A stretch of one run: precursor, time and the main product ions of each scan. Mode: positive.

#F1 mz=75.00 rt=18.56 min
ions <- data.frame(mz = c(59.050, 69.046, 72.081, 53.003, 70.065, 60.049, 55.055, 53.040, 67.054, 68.050),
  intensity = c(999, 206, 134, 123, 106, 81, 77, 73, 68, 67))

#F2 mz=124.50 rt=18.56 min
ions <- data.frame(mz = c(118.087, 58.065, 59.049, 73.066, 65.039, 72.081, 108.077, 122.096, 121.029, 91.054),
  intensity = c(999, 730, 455, 388, 274, 258, 219, 201, 196, 190))

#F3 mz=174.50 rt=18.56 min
ions <- data.frame(mz = c(158.154, 149.023, 135.045, 135.107, 73.065, 170.100, 158.099, 163.039, 105.072, 77.039),
  intensity = c(999, 711, 415, 279, 268, 223, 218, 207, 182, 172))

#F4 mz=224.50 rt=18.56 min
ions <- data.frame(mz = c(149.023, 205.160, 159.064, 220.183, 219.178, 217.107, 183.111, 93.071, 207.166, 177.055),
  intensity = c(999, 757, 418, 366, 295, 248, 227, 221, 217, 216))

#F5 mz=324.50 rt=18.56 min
ions <- data.frame(mz = c(304.298, 147.079, 163.075, 313.238, 112.895, 133.100, 279.229, 305.301, 317.118, 114.892),
  intensity = c(999, 834, 302, 233, 223, 207, 202, 195, 187, 185))

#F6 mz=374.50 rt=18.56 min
ions <- data.frame(mz = c(163.077, 149.024, 355.073, 335.281, 365.144, 351.205, 167.035, 341.100, 164.080, 147.082),
  intensity = c(999, 637, 300, 205, 196, 161, 136, 132, 125, 124))

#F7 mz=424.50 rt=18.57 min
ions <- data.frame(mz = c(410.300, 408.288, 149.025, 409.284, 341.024, 147.075, 112.897, 114.893, 407.259, 405.378),
  intensity = c(999, 936, 776, 737, 716, 664, 614, 538, 537, 536))

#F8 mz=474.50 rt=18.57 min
ions <- data.frame(mz = c(341.018, 445.123, 429.088, 446.123, 147.071, 447.119, 462.152, 369.127, 342.017, 451.183),
  intensity = c(999, 950, 680, 488, 395, 377, 356, 336, 272, 264))

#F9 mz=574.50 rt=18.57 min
ions <- data.frame(mz = c(553.312, 559.379, 554.314, 560.390, 556.423, 227.203, 277.215, 133.086, 555.310, 447.259),
  intensity = c(999, 703, 344, 207, 195, 172, 153, 151, 135, 134))

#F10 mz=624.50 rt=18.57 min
ions <- data.frame(mz = c(620.434, 621.440, 610.186, 355.070, 611.179, 603.405, 612.178, 356.067, 622.445, 613.184),
  intensity = c(999, 612, 450, 326, 311, 273, 216, 128, 110, 107))

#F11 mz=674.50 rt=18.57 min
ions <- data.frame(mz = c(664.465, 665.472, 647.436, 429.086, 666.470, 341.022, 133.087, 355.071, 430.089, 431.090),
  intensity = c(999, 454, 122, 105, 97, 74, 67, 59, 56, 53))

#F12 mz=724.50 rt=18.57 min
ions <- data.frame(mz = c(708.487, 709.483, 691.466, 710.479, 708.391, 703.506, 711.418, 706.334, 720.470, 644.512),
  intensity = c(999, 668, 134, 91, 75, 73, 60, 55, 47, 47))

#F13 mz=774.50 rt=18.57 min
ions <- data.frame(mz = c(752.516, 753.502, 759.221, 758.219, 760.218, 735.468, 761.219, 754.523, 762.556, 281.049),
  intensity = c(999, 637, 416, 397, 379, 256, 242, 204, 167, 155))

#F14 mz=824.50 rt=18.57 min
ions <- data.frame(mz = c(818.455, 817.458, 812.507, 820.554, 811.554, 822.643, 708.353, 806.521, 811.506, 355.071),
  intensity = c(999, 854, 806, 691, 639, 567, 551, 425, 402, 391))

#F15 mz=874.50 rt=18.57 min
ions <- data.frame(mz = c(854.500, 738.367, 618.444, 678.406, 861.472, 662.424, 861.529, 654.522, 650.516, 871.566),
  intensity = c(999, 665, 660, 639, 631, 580, 576, 548, 523, 521))

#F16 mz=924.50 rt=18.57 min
ions <- data.frame(mz = c(922.010, 694.392, 692.390, 710.369, 708.351, 768.304, 839.277, 770.302, 752.327, 706.366),
  intensity = c(999, 638, 546, 526, 483, 449, 439, 435, 332, 322))

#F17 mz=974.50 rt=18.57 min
ions <- data.frame(mz = c(964.153, 678.396, 694.368, 963.659, 916.181, 710.351, 918.156, 858.200, 692.387, 932.157),
  intensity = c(999, 927, 897, 883, 811, 788, 785, 761, 660, 651))

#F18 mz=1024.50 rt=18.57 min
ions <- data.frame(mz = c(1006.058, 1008.078, 1007.651, 710.353, 932.145, 1015.118, 1004.068, 1000.694, 706.358, 1010.058),
  intensity = c(999, 965, 880, 742, 641, 585, 582, 581, 558, 502))

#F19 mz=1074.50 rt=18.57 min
ions <- data.frame(mz = c(1071.632, 990.074, 1065.084, 978.093, 942.184, 1054.296, 1012.092, 1051.676, 902.211, 1072.603),
  intensity = c(999, 714, 454, 436, 427, 424, 387, 368, 365, 344))

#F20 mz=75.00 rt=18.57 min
ions <- data.frame(mz = c(59.049, 69.045, 53.001, 61.030, 60.048, 55.055, 72.079, 70.064, 53.039, 60.081),
  intensity = c(999, 306, 196, 89, 77, 72, 68, 59, 45, 41))

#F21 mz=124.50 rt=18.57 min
ions <- data.frame(mz = c(118.087, 58.066, 59.050, 73.066, 65.039, 122.100, 114.092, 121.031, 77.040, 93.056),
  intensity = c(999, 466, 324, 290, 275, 150, 141, 128, 121, 120))

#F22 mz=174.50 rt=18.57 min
ions <- data.frame(mz = c(158.154, 149.024, 135.046, 135.103, 158.098, 73.064, 91.054, 157.081, 55.055, 163.121),
  intensity = c(999, 568, 250, 250, 192, 188, 148, 144, 143, 133))

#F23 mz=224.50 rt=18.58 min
ions <- data.frame(mz = c(149.023, 205.157, 220.183, 222.112, 159.068, 73.065, 177.054, 217.106, 207.163, 219.171),
  intensity = c(999, 848, 339, 292, 278, 231, 231, 220, 207, 194))

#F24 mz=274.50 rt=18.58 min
ions <- data.frame(mz = c(149.023, 150.025, 256.301, 205.085, 270.313, 201.047, 121.029, 257.304, 270.280, 57.070),
  intensity = c(999, 129, 117, 75, 54, 41, 39, 35, 34, 30))

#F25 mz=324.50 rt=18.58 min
ions <- data.frame(mz = c(304.303, 147.081, 163.076, 112.897, 317.116, 305.306, 291.253, 293.174, 114.893, 321.145),
  intensity = c(999, 969, 942, 513, 512, 324, 305, 262, 232, 229))

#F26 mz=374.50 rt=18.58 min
ions <- data.frame(mz = c(163.076, 149.025, 355.073, 105.035, 365.140, 335.284, 356.076, 267.002, 357.069, 164.080),
  intensity = c(999, 522, 208, 172, 131, 122, 102, 90, 85, 85))

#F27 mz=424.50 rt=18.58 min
ions <- data.frame(mz = c(410.303, 411.301, 408.278, 185.118, 149.021, 409.189, 321.201, 419.312, 221.084, 112.898),
  intensity = c(999, 694, 678, 600, 490, 451, 444, 442, 430, 423))

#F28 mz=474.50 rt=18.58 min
ions <- data.frame(mz = c(341.017, 445.119, 429.088, 147.065, 342.018, 447.123, 446.119, 471.325, 221.085, 462.149),
  intensity = c(999, 759, 491, 373, 350, 321, 312, 293, 275, 246))

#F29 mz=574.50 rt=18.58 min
ions <- data.frame(mz = c(553.316, 559.383, 554.318, 555.318, 560.389, 512.417, 556.328, 133.087, 227.201, 277.215),
  intensity = c(999, 804, 447, 201, 192, 165, 153, 142, 122, 118))

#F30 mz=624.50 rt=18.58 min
ions <- data.frame(mz = c(620.441, 610.186, 621.443, 611.184, 355.073, 612.180, 603.407, 356.076, 622.442, 604.412),
  intensity = c(999, 400, 377, 372, 284, 209, 195, 129, 125, 114))

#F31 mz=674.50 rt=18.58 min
ions <- data.frame(mz = c(664.465, 665.467, 666.453, 429.090, 647.443, 653.434, 430.087, 341.018, 671.438, 355.072),
  intensity = c(999, 392, 156, 153, 152, 90, 76, 75, 70, 69))

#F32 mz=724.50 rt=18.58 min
ions <- data.frame(mz = c(708.490, 709.486, 715.493, 691.438, 710.486, 705.278, 711.399, 644.492, 720.488, 719.393),
  intensity = c(999, 401, 141, 135, 108, 95, 90, 70, 68, 64))

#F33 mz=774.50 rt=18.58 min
ions <- data.frame(mz = c(752.511, 759.214, 758.219, 760.213, 753.516, 754.526, 735.460, 753.444, 756.547, 762.553),
  intensity = c(999, 563, 440, 351, 330, 215, 187, 171, 164, 159))

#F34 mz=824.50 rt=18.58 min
ions <- data.frame(mz = c(818.491, 807.453, 355.072, 732.548, 817.485, 809.477, 803.391, 812.560, 821.542, 601.732),
  intensity = c(999, 806, 591, 571, 500, 494, 492, 457, 414, 376))

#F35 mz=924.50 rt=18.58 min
ions <- data.frame(mz = c(922.012, 694.389, 692.370, 782.301, 766.315, 706.343, 710.361, 784.279, 708.367, 770.312),
  intensity = c(999, 436, 373, 309, 287, 267, 267, 260, 258, 249))

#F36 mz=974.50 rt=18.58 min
ions <- data.frame(mz = c(960.153, 918.156, 916.169, 934.164, 706.353, 712.343, 708.345, 920.157, 692.381, 636.419),
  intensity = c(999, 881, 806, 739, 647, 646, 599, 562, 550, 531))

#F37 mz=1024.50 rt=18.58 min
ions <- data.frame(mz = c(1007.658, 1004.099, 1006.650, 1010.085, 1008.044, 710.339, 1006.054, 934.166, 1003.815, 634.420),
  intensity = c(999, 935, 838, 775, 775, 730, 580, 555, 511, 457))

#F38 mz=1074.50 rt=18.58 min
ions <- data.frame(mz = c(1071.602, 994.101, 992.110, 956.164, 988.138, 918.339, 918.197, 1071.523, 1070.377, 1051.700),
  intensity = c(999, 527, 326, 317, 287, 277, 242, 187, 187, 185))

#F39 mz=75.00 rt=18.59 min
ions <- data.frame(mz = c(59.050, 69.045, 53.002, 70.065, 53.037, 67.051, 61.029, 60.047, 60.082, 72.079),
  intensity = c(999, 194, 129, 125, 122, 96, 88, 84, 84, 54))

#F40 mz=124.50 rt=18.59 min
ions <- data.frame(mz = c(118.085, 58.065, 59.050, 59.073, 65.038, 73.064, 109.013, 122.096, 121.031, 108.080),
  intensity = c(999, 719, 295, 290, 280, 260, 218, 201, 200, 198))

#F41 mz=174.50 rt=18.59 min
ions <- data.frame(mz = c(158.154, 149.025, 135.045, 73.064, 158.096, 77.039, 131.082, 135.101, 163.040, 156.082),
  intensity = c(999, 743, 303, 250, 223, 207, 205, 205, 190, 187))

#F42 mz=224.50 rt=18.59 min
ions <- data.frame(mz = c(149.023, 205.159, 220.179, 217.108, 159.064, 207.163, 173.084, 165.055, 222.108, 177.054),
  intensity = c(999, 559, 261, 249, 201, 183, 180, 173, 171, 169))

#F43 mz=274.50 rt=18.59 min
ions <- data.frame(mz = c(149.023, 256.299, 150.027, 205.085, 121.027, 270.278, 270.310, 201.047, 57.069, 257.306),
  intensity = c(999, 104, 101, 65, 51, 48, 47, 35, 30, 27))

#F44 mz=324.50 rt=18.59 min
ions <- data.frame(mz = c(163.077, 147.081, 304.301, 317.118, 112.897, 307.253, 111.118, 105.034, 291.249, 151.097),
  intensity = c(999, 834, 768, 498, 386, 357, 229, 226, 224, 220))

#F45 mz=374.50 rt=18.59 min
ions <- data.frame(mz = c(163.076, 149.024, 355.074, 365.138, 267.001, 105.035, 164.081, 349.298, 355.228, 129.055),
  intensity = c(999, 410, 161, 145, 125, 114, 108, 97, 86, 85))

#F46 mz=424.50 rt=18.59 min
ions <- data.frame(mz = c(410.303, 149.022, 417.258, 112.897, 413.226, 171.139, 147.079, 114.892, 411.252, 409.285),
  intensity = c(999, 634, 524, 404, 384, 307, 302, 284, 275, 273))

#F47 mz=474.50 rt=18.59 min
ions <- data.frame(mz = c(341.015, 445.119, 429.085, 147.067, 430.090, 342.019, 471.329, 447.125, 343.019, 281.046),
  intensity = c(999, 683, 634, 331, 271, 257, 236, 221, 215, 195))

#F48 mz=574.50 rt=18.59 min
ions <- data.frame(mz = c(553.315, 559.385, 560.388, 554.323, 567.259, 539.388, 227.201, 557.241, 277.219, 133.087),
  intensity = c(999, 445, 296, 287, 170, 166, 137, 121, 116, 108))

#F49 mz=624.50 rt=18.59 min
ions <- data.frame(mz = c(620.437, 610.184, 611.188, 355.072, 621.444, 612.181, 603.412, 622.436, 613.180, 604.409),
  intensity = c(999, 534, 374, 349, 341, 266, 249, 131, 107, 90))

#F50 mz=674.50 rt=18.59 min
ions <- data.frame(mz = c(664.465, 665.468, 647.435, 429.087, 666.459, 648.436, 355.068, 221.086, 430.091, 341.023),
  intensity = c(999, 542, 179, 161, 109, 105, 93, 72, 70, 67))

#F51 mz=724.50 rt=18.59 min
ions <- data.frame(mz = c(708.482, 709.485, 691.452, 709.413, 721.624, 702.443, 717.373, 714.349, 634.392, 707.482),
  intensity = c(999, 530, 100, 99, 75, 71, 66, 65, 62, 60))

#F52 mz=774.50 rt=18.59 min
ions <- data.frame(mz = c(752.513, 753.512, 759.230, 758.221, 760.236, 761.213, 752.451, 755.493, 429.085, 735.476),
  intensity = c(999, 700, 573, 400, 302, 249, 227, 209, 204, 200))

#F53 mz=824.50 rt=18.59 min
ions <- data.frame(mz = c(811.517, 808.474, 817.481, 818.493, 813.486, 820.559, 822.507, 734.617, 497.698, 821.587),
  intensity = c(999, 908, 734, 641, 579, 551, 546, 520, 499, 485))

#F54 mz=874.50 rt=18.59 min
ions <- data.frame(mz = c(872.484, 649.511, 867.486, 616.450, 632.436, 861.467, 674.433, 488.560, 863.623, 668.493),
  intensity = c(999, 747, 731, 704, 654, 633, 619, 603, 597, 586))

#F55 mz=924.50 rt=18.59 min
ions <- data.frame(mz = c(922.003, 694.370, 828.251, 906.482, 636.401, 908.255, 918.620, 692.386, 905.550, 840.262),
  intensity = c(999, 396, 327, 325, 318, 316, 307, 300, 287, 251))

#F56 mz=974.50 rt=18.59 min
ions <- data.frame(mz = c(694.373, 920.164, 918.171, 634.417, 712.349, 710.340, 936.157, 964.626, 968.186, 900.220),
  intensity = c(999, 984, 910, 777, 718, 717, 701, 687, 683, 616))

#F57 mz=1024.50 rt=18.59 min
ions <- data.frame(mz = c(1006.101, 1006.676, 886.195, 1012.139, 1008.644, 706.345, 1016.624, 1008.096, 972.108, 708.357),
  intensity = c(999, 826, 710, 686, 654, 634, 619, 550, 538, 518))

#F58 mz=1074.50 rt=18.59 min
ions <- data.frame(mz = c(1071.599, 1052.637, 1051.702, 1072.667, 1067.747, 996.109, 860.227, 988.126, 694.402, 1072.274),
  intensity = c(999, 729, 728, 590, 514, 463, 462, 460, 414, 368))

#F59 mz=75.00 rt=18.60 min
ions <- data.frame(mz = c(59.050, 69.043, 61.029, 53.004, 53.038, 70.065, 55.053, 60.057, 56.048, 72.081),
  intensity = c(999, 214, 135, 134, 82, 81, 81, 72, 56, 50))

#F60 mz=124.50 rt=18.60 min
ions <- data.frame(mz = c(118.086, 58.065, 73.065, 59.049, 65.039, 93.055, 122.095, 72.081, 59.073, 77.038),
  intensity = c(999, 763, 370, 348, 338, 324, 239, 225, 207, 197))

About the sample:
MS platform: TripleTOF 5600+
Study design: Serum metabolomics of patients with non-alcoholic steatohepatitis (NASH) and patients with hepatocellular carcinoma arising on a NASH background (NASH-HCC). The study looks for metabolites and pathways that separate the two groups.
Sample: method: SWATH positive mode; run type: blank
Data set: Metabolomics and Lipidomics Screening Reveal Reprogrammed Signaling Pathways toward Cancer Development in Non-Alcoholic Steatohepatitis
